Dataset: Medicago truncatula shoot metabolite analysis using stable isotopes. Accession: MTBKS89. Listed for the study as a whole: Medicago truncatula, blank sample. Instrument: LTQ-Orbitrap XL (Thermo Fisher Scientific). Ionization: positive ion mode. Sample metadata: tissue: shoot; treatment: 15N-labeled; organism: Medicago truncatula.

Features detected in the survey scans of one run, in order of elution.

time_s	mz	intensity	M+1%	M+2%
1391	425.181	1.2e5	20	-
1393	535.146	1.5e5	-	-
1393	474.198	1.3e5	-	-
1397	182.191	6.4e5	12	-
1397	619.203	1.9e5	29	-
1397	430.172	1.7e5	-	-
1397	654.240	1.2e5	-	-
1398	442.229	4.7e5	17	-
1398	467.250	4.5e5	25	11
1398	425.203	2.9e5	19	-
1398	347.139	2.9e5	15	-
1398	345.145	2.5e5	25	-
1398	447.185	2.3e5	18	-
1398	410.211	1.9e5	-	-
1398	346.142	1.6e5	-	-
1398	424.224	1.5e5	-	-
1398	410.192	1.5e5	-	-
1398	422.229	1.2e5	-	-
1400	357.155	8.4e5	19	-
1400	412.150	8.4e5	29	-
1400	431.123	4.4e5	20	-
1400	127.112	4.0e5	-	-
1400	608.235	3.6e5	50	-
1400	109.101	3.5e5	-	-
1400	236.579	3.5e5	22	-
1400	451.218	2.6e5	25	-
1400	823.292	1.9e5	-	-
1400	447.096	1.8e5	-	-
1400	437.141	1.8e5	17	-
1400	468.245	1.7e5	29	-
1400	521.333	1.4e5	31	-
1401	473.202	3.5e5	20	-
1401	662.325	3.4e5	28	-
1401	431.132	2.2e5	27	-
1401	1014.442	2.0e5	39	-
1401	225.149	1.7e5	15	-
1401	627.227	1.6e5	30	-
1401	529.211	1.3e5	41	-
1401	667.280	1.2e5	-	-
1403	622.272	5.2e5	24	4
1403	555.266	4.1e5	27	-
1403	207.138	3.2e5	15	-
1403	572.293	2.4e5	23	-
1403	526.220	1.9e5	52	48
1403	391.197	1.4e5	18	100
1404	458.224	3.1e5	19	-
1404	441.198	2.9e5	-	-
1404	463.180	2.6e5	-	-
1404	653.275	2.0e5	-	-
1404	354.177	1.8e5	-	-
1404	341.139	1.2e5	-	-
1404	493.169	1.2e5	-	-
1406	492.245	1.7e5	24	-
1406	652.279	1.4e5	-	-
1406	306.192	1.4e5	-	-
1406	649.288	1.2e5	23	-
1408	203.122	1.5e5	-	-
1408	349.186	1.3e5	19	-
1410	395.192	6.8e5	17	-
1410	377.181	2.5e5	-	-
1410	769.199	2.1e5	48	-
1410	417.173	1.7e5	-	-
1412	589.193	4.0e5	31	-
1412	624.230	2.6e5	30	-
1412	1121.576	1.8e5	55	-
1412	493.135	1.7e5	-	-
1412	475.218	1.6e5	29	-
1414	433.171	8.3e5	23	-
1414	753.167	7.3e5	39	9
1414	451.218	3.7e5	20	-
1414	484.240	2.3e5	-	-
1414	236.063	2.2e5	18	-
1414	379.139	1.6e5	-	-
1414	401.181	1.5e5	18	-
1414	639.230	1.2e5	-	-
1416	209.154	6.2e5	12	-
1416	437.222	4.4e5	-	-
1416	393.189	3.4e5	23	-
1416	416.265	3.1e5	23	-
1416	451.201	1.9e5	-	-
1416	225.594	1.3e5	-	-
1416	397.150	1.3e5	24	-
1416	191.143	1.2e5	-	-
1418	306.147	6.9e5	15	24
1418	153.128	1.9e5	-	-
1418	329.126	1.4e5	-	-
1418	327.132	1.3e5	-	-
1418	682.262	1.2e5	-	-
1420	627.313	4.9e5	63	-
1420	483.281	2.7e5	23	-
1420	609.219	2.5e5	28	-
1420	1253.619	2.5e5	54	24
1420	555.266	1.9e5	-	-
1420	572.292	1.4e5	-	-
1422	521.333	2.7e5	31	-
1422	409.208	2.2e5	21	-
1422	391.197	2.0e5	15	-
1422	543.315	1.4e5	-	-
1424	366.168	5.1e5	-	-
1424	365.171	3.9e5	-	-
